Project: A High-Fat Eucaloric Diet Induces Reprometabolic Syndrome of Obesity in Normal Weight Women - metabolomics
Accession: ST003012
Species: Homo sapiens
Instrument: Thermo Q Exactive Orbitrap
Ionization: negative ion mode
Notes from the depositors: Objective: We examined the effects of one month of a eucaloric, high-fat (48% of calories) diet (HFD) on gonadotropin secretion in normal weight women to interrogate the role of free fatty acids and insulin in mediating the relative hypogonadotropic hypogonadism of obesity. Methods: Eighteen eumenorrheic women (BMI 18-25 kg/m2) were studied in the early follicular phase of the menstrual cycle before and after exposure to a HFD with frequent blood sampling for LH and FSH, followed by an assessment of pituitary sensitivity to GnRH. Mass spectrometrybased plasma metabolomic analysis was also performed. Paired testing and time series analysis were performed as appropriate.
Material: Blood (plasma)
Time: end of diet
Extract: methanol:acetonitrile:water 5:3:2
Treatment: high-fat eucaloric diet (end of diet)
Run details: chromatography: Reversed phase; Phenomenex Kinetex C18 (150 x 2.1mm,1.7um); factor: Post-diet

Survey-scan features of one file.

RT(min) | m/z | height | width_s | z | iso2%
3.38 | 276.100 | 2.1e5 | 9 | - | -
3.38 | 203.068 | 1.7e5 | 11 | - | -
3.38 | 144.922 | 9.2e4 | 3 | - | -
3.39 | 252.064 | 8.5e4 | 7 | - | -
3.40 | 128.009 | 8.7e4 | 11 | - | -
3.40 | 200.077 | 8.2e4 | 4 | - | -
3.41 | 117.931 | 6.8e4 | 4 | - | -
3.41 | 67.029 | 3.7e5 | 52 | - | -
3.41 | 79.029 | 3.5e5 | 45 | - | -
3.41 | 103.016 | 3.2e5 | 5 | - | -
3.41 | 72.992 | 2.6e5 | 26 | - | -
3.41 | 114.008 | 2.6e5 | 6 | - | -
3.41 | 164.065 | 2.1e5 | 31 | - | -
3.41 | 172.051 | 1.9e5 | 4 | - | -
3.41 | 107.995 | 1.9e5 | 6 | - | -
3.41 | 158.010 | 1.7e5 | 6 | - | -
3.41 | 268.096 | 1.7e5 | 37 | - | -
3.41 | 106.070 | 1.7e5 | 10 | - | -
3.41 | 149.035 | 1.7e5 | 4 | - | -
3.41 | 125.017 | 1.4e5 | 6 | - | -
3.41 | 218.068 | 1.4e5 | 38 | - | -
3.41 | 109.014 | 1.2e5 | 8 | - | -
3.41 | 137.993 | 1.1e5 | 4 | - | -
3.41 | 240.064 | 1.1e5 | 8 | - | -
3.41 | 106.016 | 1.1e5 | 4 | - | -
3.41 | 160.034 | 1.1e5 | 6 | - | -
3.41 | 118.015 | 1.1e5 | 3 | - | -
3.41 | 147.038 | 1.1e5 | 3 | - | -
3.41 | 240.089 | 1.1e5 | 23 | - | -
3.41 | 83.000 | 9.9e4 | 21 | - | -
3.42 | 129.032 | 1.0e5 | 3 | - | -
3.42 | 145.027 | 9.0e4 | 2 | - | -
3.43 | 259.095 | 7.9e4 | 4 | - | -
3.44 | 112.998 | 1.6e5 | 13 | - | -
3.44 | 79.016 | 1.6e5 | 4 | - | -
3.44 | 100.003 | 1.5e5 | 26 | - | -
3.44 | 123.006 | 1.4e5 | 3 | - | -
3.44 | 100.014 | 1.4e5 | 4 | - | -
3.44 | 105.008 | 9.2e4 | 5 | - | -
3.45 | 100.022 | 7.8e4 | 1 | - | -
3.45 | 112.003 | 6.7e4 | 3 | - | -
3.46 | 243.064 | 1.2e5 | 4 | - | -
3.46 | 137.009 | 1.1e5 | 10 | - | -
3.46 | 166.025 | 1.0e5 | 7 | - | -
3.46 | 215.094 | 8.8e4 | 5 | - | -
3.46 | 125.009 | 8.8e4 | 2 | - | -
3.46 | 137.071 | 7.8e4 | 3 | - | -
3.46 | 184.026 | 2.9e5 | 12 | - | -
3.46 | 206.031 | 1.0e5 | 7 | - | -
3.46 | 192.052 | 8.9e4 | 7 | - | -
3.47 | 214.037 | 2.0e5 | 2 | - | -
3.47 | 92.013 | 9.2e4 | 19 | - | -
3.48 | 108.032 | 2.1e5 | 36 | - | -
3.48 | 120.043 | 1.8e5 | 40 | - | -
3.48 | 351.252 | 9.8e4 | 1 | - | -
3.48 | 245.116 | 9.2e4 | 4 | - | -
3.48 | 185.057 | 3.7e5 | 32 | - | -
3.48 | 251.105 | 3.4e5 | 18 | - | -
3.48 | 173.065 | 3.0e5 | 22 | - | -
3.48 | 379.253 | 2.9e5 | 3 | - | -
3.48 | 250.085 | 2.7e5 | 23 | - | -
3.48 | 119.043 | 2.5e5 | 42 | - | -
3.48 | 212.069 | 2.2e5 | 22 | - | -
3.48 | 117.027 | 1.9e5 | 17 | - | -
3.48 | 306.122 | 1.1e5 | 9 | - | -
3.48 | 284.127 | 1.1e5 | 5 | - | -
3.48 | 309.122 | 8.9e4 | 6 | - | -
3.48 | 162.086 | 8.8e4 | 3 | - | -
3.48 | 334.154 | 7.9e4 | 3 | - | -
3.49 | 128.011 | 2.4e5 | 2 | - | -
3.49 | 195.067 | 1.8e5 | 6 | - | -
3.49 | 226.073 | 1.7e5 | 33 | - | -
3.49 | 129.032 | 1.7e5 | 3 | - | -
3.49 | 211.037 | 1.6e5 | 19 | - | -
3.49 | 237.053 | 1.0e5 | 3 | - | -
3.49 | 185.070 | 8.9e4 | 14 | - | -
3.49 | 121.028 | 1.8e5 | 5 | - | -
3.50 | 318.122 | 1.3e5 | 28 | - | -
3.50 | 253.104 | 1.2e5 | 41 | - | -
3.50 | 236.094 | 9.2e4 | 9 | - | -
3.51 | 279.111 | 4.0e5 | 40 | - | -
3.51 | 293.127 | 2.6e5 | 21 | - | -
3.51 | 249.089 | 2.2e5 | 37 | - | -
3.51 | 267.112 | 2.2e5 | 7 | - | -
3.51 | 307.143 | 2.1e5 | 5 | - | -
3.51 | 93.027 | 2.0e5 | 44 | - | -
3.51 | 224.069 | 2.0e5 | 23 | - | -
3.51 | 100.039 | 1.7e5 | 13 | - | -
3.51 | 262.085 | 1.5e5 | 22 | - | -
3.51 | 263.105 | 1.2e5 | 18 | - | -
3.51 | 280.095 | 1.1e5 | 7 | - | -
3.51 | 320.138 | 1.1e5 | 7 | - | -
3.51 | 296.127 | 9.9e4 | 5 | - | -
3.51 | 192.052 | 9.8e4 | 2 | - | -
3.51 | 256.132 | 8.7e4 | 3 | - | -
3.51 | 238.093 | 8.6e4 | 12 | - | -
3.51 | 132.032 | 7.3e4 | 4 | - | -
3.51 | 190.109 | 8.7e4 | 4 | - | -
3.51 | 238.110 | 8.5e4 | 3 | - | -
3.51 | 346.154 | 7.4e4 | 5 | - | -
